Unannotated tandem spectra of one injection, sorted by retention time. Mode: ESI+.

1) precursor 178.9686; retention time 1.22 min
m/z (Th)  height
===================
101.0043  100
101.9503  19
102.0046  29
118.9468  39

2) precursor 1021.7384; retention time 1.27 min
m/z (Th)  height
===================
316.0092  19
442.4860  51
503.8955  32
519.4855  39
621.9183  28
627.7599  21
647.8483  50
693.7699  29
701.7503  26
726.0941  32
782.3213  13
800.7316  23
827.5457  20
851.9352  32
940.8230  22
944.0027  100
944.9777  23
945.0705  52

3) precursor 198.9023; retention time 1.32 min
m/z (Th)  height
===================
128.9465  29
130.9680  34
138.9473  31
139.0001  29
145.9482  41
150.9359  4
152.9475  24
156.0869  8
156.9621  100

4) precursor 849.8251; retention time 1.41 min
m/z (Th)  height
===================
226.9441  28
276.9834  35
279.1639  53
389.8961  32
399.8703  31
411.9473  46
442.7459  36
451.9519  32
456.9243  38
529.0007  26
552.8704  45
610.8802  33
673.7400  33
675.9942  32
693.9958  38
772.0851  30
807.9994  100
808.9692  35

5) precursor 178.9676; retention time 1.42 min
m/z (Th)  height
===================
101.0012  100
102.9980  53
124.9886  18
152.9674  28
158.9748  33

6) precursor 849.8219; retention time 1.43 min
m/z (Th)  height
===================
229.0808  20
293.8709  34
297.9519  27
330.7195  4
535.8431  29
583.4854  27
625.6916  16
634.7699  21
668.7846  27
676.9777  30
736.7195  28
757.0615  19
807.9899  100
809.0322  23

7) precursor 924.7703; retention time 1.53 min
m/z (Th)  height
===================
321.9262  3
565.9589  7
677.9736  8
678.9713  3
789.9895  11
922.0076  100
923.0134  27

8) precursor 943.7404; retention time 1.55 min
m/z (Th)  height
===================
283.0211  87
362.8077  100
453.9383  43
460.8828  9
513.8942  94
529.5225  68
542.9428  45
590.9565  70
635.8684  62
683.7105  57
786.6976  40
803.9848  62
932.4301  26
937.1338  64

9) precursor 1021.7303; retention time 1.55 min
m/z (Th)  height
===================
370.1649  22
454.8292  20
486.5262  29
487.7913  18
537.4890  10
555.7379  14
679.8182  13
705.6310  10
737.6381  7
779.5686  6
803.2006  14
877.0210  9
921.9702  12
943.7314  17
943.9752  100
944.9946  22
946.9196  10
949.9658  14

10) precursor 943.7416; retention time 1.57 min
m/z (Th)  height
===================
187.1303  62
309.2773  53
368.4474  89
430.3829  89
432.2119  11
498.4871  77
505.7424  100
699.0483  11
712.8339  43
739.6337  43
759.8839  53
796.0922  66
799.7239  74
806.4864  62
935.8361  68

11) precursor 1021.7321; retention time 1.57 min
m/z (Th)  height
===================
405.6856  12
405.7137  9
485.8633  4
508.7860  18
527.3719  13
545.5009  5
558.5281  9
749.4358  18
780.8191  19
843.8393  15
943.9872  100
944.5139  8
944.9832  12
945.4805  9
1016.2908 3

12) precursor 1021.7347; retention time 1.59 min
m/z (Th)  height
===================
100.9989  35
413.9166  25
461.0514  50
546.3658  26
593.6867  25
656.7794  24
678.9880  22
697.0292  39
780.7469  23
799.8984  34
855.8202  31
943.9782  100
944.1042  27
944.9585  33
946.0131  23
947.0051  27
949.8429  25
976.4448  30

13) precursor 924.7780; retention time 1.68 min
m/z (Th)  height
===================
248.9099  3
453.9486  4
523.9589  4
565.9630  3
566.9562  4
677.9725  7
789.9879  12
790.9993  3
922.0090  100
923.0103  24

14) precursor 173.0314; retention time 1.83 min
m/z (Th)  height
===================
119.6162  4
134.9381  37
138.9504  100
154.9429  33

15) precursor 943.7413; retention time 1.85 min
m/z (Th)  height
===================
241.0101  95
262.1237  17
408.9069  16
419.9921  100
441.9963  38
502.7703  22
507.9917  33
565.9559  64
566.9507  40
575.9330  45
593.8038  67
830.8296  57
868.7650  57
931.7370  28
941.3725  95
941.6107  14

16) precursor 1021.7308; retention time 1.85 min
m/z (Th)  height
===================
131.8739  20
326.9784  32
367.8822  33
431.0603  25
472.5104  35
566.7374  32
595.8133  10
629.8300  30
677.9615  32
830.9672  32
903.5286  28
914.0221  34
943.9883  100
944.9880  59
945.0266  29
950.1126  16
995.9634  32
1007.9772 30

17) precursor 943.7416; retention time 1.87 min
m/z (Th)  height
===================
107.9232  58
126.0253  71
337.9921  100
396.7796  47
424.4742  80
424.9828  67
485.9466  45
489.1414  85
507.5027  51
556.8077  65
576.1144  62
604.7520  53
650.9064  71
706.3922  87
749.7026  47
766.7350  60
816.9933  47
927.0104  51

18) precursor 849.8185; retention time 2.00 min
m/z (Th)  height
===================
259.8663  41
316.9755  37
391.0833  39
478.8611  23
538.3192  29
558.7063  24
605.0053  42
616.7816  23
618.7552  26
643.7006  24
675.9673  33
686.8826  33
695.1067  41
696.0463  33
696.9812  39
727.8804  31
807.9810  100
808.0916  24

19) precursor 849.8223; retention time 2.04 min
m/z (Th)  height
===================
236.9581  17
331.3094  5
426.8763  34
502.8014  40
543.9609  37
567.5952  42
567.9366  30
576.7498  27
600.6956  42
608.8202  40
621.8486  45
626.3035  5
634.3832  17
637.1332  31
669.0052  18
731.5743  15
807.9998  100
808.9735  37

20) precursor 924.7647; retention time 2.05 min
m/z (Th)  height
===================
277.9279  3
319.9365  3
341.9390  4
453.9442  4
523.9540  3
657.9697  3
677.9761  8
678.9739  4
789.9902  11
790.9813  5
922.0076  100
923.0120  37

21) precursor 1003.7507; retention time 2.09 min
m/z (Th)  height
===================
132.9915  49
155.1113  37
632.9753  28
640.0602  31
682.6694  27
720.7460  20
727.1345  43
881.9662  40
943.9889  100
944.1218  34
944.9965  26

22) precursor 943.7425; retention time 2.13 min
m/z (Th)  height
===================
423.8920  74
442.4983  74
498.9796  85
545.9515  100
650.6777  11
788.4786  61
789.9882  72
868.7411  11
873.6697  72
920.4048  54

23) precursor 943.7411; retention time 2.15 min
m/z (Th)  height
===================
193.7713  61
274.9631  83
356.8916  70
386.1539  11
390.3873  100
443.6800  48
447.4189  37
451.8628  39
478.7390  96
494.9779  76
496.2362  83
547.8275  46
606.8627  67
638.1336  37
716.1695  78
720.2444  50
940.9941  24
941.6658  26

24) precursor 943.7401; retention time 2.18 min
m/z (Th)  height
===================
107.9626  61
219.0624  53
382.8426  45
393.9344  94
395.0175  86
433.9080  71
480.4607  71
495.8417  49
498.7088  69
534.8712  57
541.0846  100
555.3812  49
560.7881  73
584.1006  75
622.9214  43
628.2578  94
867.5865  49
902.0159  55

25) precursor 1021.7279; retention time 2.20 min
m/z (Th)  height
===================
101.0020  43
107.9646  34
191.0329  34
343.1785  33
447.7474  38
527.9573  38
588.3461  45
614.1309  29
631.8698  26
687.6400  27
726.7650  29
748.8695  31
763.6799  32
790.0169  29
943.9754  100
944.0209  28
944.0677  41
944.9565  44

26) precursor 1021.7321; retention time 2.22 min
m/z (Th)  height
===================
101.9122  47
158.9673  35
331.2211  44
496.2366  32
568.8436  38
622.7828  29
632.7509  30
736.8224  30
781.6932  38
787.9099  35
797.1321  35
867.9565  45
922.0190  30
943.9859  100
944.0744  43
944.9796  31
969.1890  37
1010.3997 52

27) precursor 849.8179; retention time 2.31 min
m/z (Th)  height
===================
147.9556  41
155.9827  35
248.9158  33
251.9614  30
319.9344  28
413.8924  27
477.7598  31
491.0273  36
524.9571  31
543.9542  31
568.9429  41
637.0482  32
652.6902  27
675.9991  40
676.9878  38
807.5212  36
808.0034  100
809.9946  31

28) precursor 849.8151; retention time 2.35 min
m/z (Th)  height
===================
154.9948  24
173.9907  36
193.9957  27
212.9141  31
431.9490  35
433.8994  29
547.2776  28
561.7449  33
564.9524  21
610.7467  32
656.0040  19
675.9706  58
679.0810  18
785.7705  10
789.9827  22
807.9857  100
809.0087  23
812.9080  23

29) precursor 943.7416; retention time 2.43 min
m/z (Th)  height
===================
200.7608  8
250.9137  70
456.3245  62
491.7598  45
586.9228  62
683.7001  45
720.8723  8
749.5941  45
751.7589  60
763.6304  50
776.9923  45
823.7145  53
823.8345  27
902.0161  43
922.0184  100

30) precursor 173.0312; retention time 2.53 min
m/z (Th)  height
===================
138.9650  32
156.9600  100
160.2747  24

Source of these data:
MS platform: maXis
Material: natural product library compound MLS001141366
Method: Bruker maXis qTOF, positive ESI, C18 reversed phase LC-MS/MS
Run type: standard
Data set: NIH Natural Products Library
Repository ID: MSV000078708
